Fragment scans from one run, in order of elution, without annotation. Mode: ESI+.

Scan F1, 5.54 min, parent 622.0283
strong (>30%): 622.023
medium (5-30%): 142.941 157.089 200.168 204.972 243.942 312.126 337.802 350.968 450.162 457.995 475.984 526.946 581.442

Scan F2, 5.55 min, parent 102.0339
strong (>30%): 88.020 100.031
medium (5-30%): 97.027

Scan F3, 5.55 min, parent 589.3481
strong (>30%): 289.142 290.147
medium (5-30%): 132.044 254.142 291.137 292.152 306.184 306.215 307.145 314.177 326.257 426.494 466.878 555.338

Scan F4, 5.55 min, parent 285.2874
strong (>30%): 149.130 240.228 269.262 285.286
medium (5-30%): 141.127 159.116 192.144

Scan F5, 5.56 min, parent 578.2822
strong (>30%): 311.124
medium (5-30%): 142.938 257.066 262.999 310.197 312.128 312.168 313.126 313.170 329.140 334.274 474.391 477.379 533.612

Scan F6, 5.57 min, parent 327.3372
strong (>30%): 268.263
medium (5-30%): 227.105 262.008 268.304 269.267 289.136 314.149 327.339

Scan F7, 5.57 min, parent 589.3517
strong (>30%): 120.958 289.145 290.154 425.051
medium (5-30%): 291.809 293.169 307.169 327.095 341.132 359.145 359.183 382.094 441.361 486.176

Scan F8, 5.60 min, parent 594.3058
strong (>30%): 311.128
medium (5-30%): 142.938 310.877 312.133 313.132 313.188 313.818 329.133 330.140 388.792 531.034 545.935 547.348
weak (<5%): 311.196

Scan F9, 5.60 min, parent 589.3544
strong (>30%): 289.145 306.168
medium (5-30%): 84.044 120.956 190.953 284.182 290.144 291.139 292.139 307.158 311.130 323.116 421.101 422.101

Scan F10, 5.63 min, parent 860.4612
strong (>30%): 311.127 328.113 488.753 599.276
medium (5-30%): 291.141 312.126 375.186 393.313 577.274 578.293 593.256 797.479 822.720 858.039

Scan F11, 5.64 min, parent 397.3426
strong (>30%): 294.278 397.341
medium (5-30%): 157.873 174.984 224.965 227.969 239.933 241.046 290.690 295.283 297.258 334.962 365.860 373.797

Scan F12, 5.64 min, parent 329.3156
strong (>30%): 268.266 329.315
medium (5-30%): 149.057 205.081 267.874 269.275 269.334 270.287 273.178 306.118 307.211 310.047 311.126 324.816

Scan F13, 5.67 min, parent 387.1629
strong (>30%): 154.930 190.956 243.162 283.288 285.081 340.042 341.132 341.158 345.955 359.135 365.883
medium (5-30%): 192.944 382.157 385.301

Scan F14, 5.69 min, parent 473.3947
strong (>30%): 370.332 371.336
medium (5-30%): 135.053 196.105 214.050 329.126 341.132 359.146 370.388 373.323 457.272 473.392
weak (<5%): 252.020 453.175

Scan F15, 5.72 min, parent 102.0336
strong (>30%): 76.067 79.016 88.022 88.913 97.029
medium (5-30%): 89.123

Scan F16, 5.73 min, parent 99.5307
strong (>30%): 79.017 87.004 88.023
medium (5-30%): 97.025

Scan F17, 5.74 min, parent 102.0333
strong (>30%): 79.017 88.025 89.039 97.026
medium (5-30%): 79.057 100.029

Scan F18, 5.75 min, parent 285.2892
strong (>30%): 140.068 149.135 184.007 213.019 213.975 240.231 241.227 279.845 279.919 285.292
medium (5-30%): 74.999 240.737 263.080

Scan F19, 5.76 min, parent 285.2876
strong (>30%): 240.230 285.289
medium (5-30%): 95.083 100.915 183.172 184.177 241.237 245.253 249.185 261.050

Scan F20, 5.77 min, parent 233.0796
strong (>30%): 132.108 187.959 215.035

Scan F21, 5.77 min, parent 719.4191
strong (>30%): 719.423
medium (5-30%): 289.905 345.017 349.090 355.171 379.832 388.095 465.107 547.268 630.672 631.102 642.645 702.081 716.473

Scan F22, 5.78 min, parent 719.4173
strong (>30%): 719.420
medium (5-30%): 177.104 183.177 251.184 286.832 304.111 318.023 405.350 460.223 480.874 596.097 661.652 699.445 716.652

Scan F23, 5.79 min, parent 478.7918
strong (>30%): 199.167 304.132 437.161 443.017 447.817
medium (5-30%): 123.879 200.168 220.087 311.137 327.218 392.198 393.206 414.211 445.229

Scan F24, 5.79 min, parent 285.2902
strong (>30%): 125.137 137.069 147.127 181.058 183.177 184.171 230.026 239.155 240.235 241.244 251.203 285.290
medium (5-30%): 171.121 183.837

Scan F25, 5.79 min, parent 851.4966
strong (>30%): 133.076 203.107 227.200 249.901 309.267 350.898 401.943 563.952 760.726 851.496
medium (5-30%): 200.188 352.176 413.164 597.841

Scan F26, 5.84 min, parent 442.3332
strong (>30%): 126.054 320.297 342.277 387.335 442.333
medium (5-30%): 160.031 178.127 222.183 253.104 258.947 263.232 311.200 342.326 439.768

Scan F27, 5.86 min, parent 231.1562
strong (>30%): 109.043 124.006 182.097 187.004 187.126 189.111 198.131 209.112 210.185 222.150
medium (5-30%): 135.944

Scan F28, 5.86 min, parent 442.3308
strong (>30%): 112.074 126.049 226.085 231.153 320.295 338.308 342.273 355.156 387.332 403.199 442.332
medium (5-30%): 175.028 194.037 286.920

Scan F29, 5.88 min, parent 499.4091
strong (>30%): 396.348
medium (5-30%): 104.068 160.101 185.038 196.913 250.876 262.143 357.178 395.101 397.349 448.237 461.321 475.241 499.416

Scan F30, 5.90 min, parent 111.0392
strong (>30%): 78.000 87.002 88.021 96.010 97.029 99.013
medium (5-30%): 87.893 96.097 98.987

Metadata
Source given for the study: Homo sapiens
MS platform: maXis
Sample: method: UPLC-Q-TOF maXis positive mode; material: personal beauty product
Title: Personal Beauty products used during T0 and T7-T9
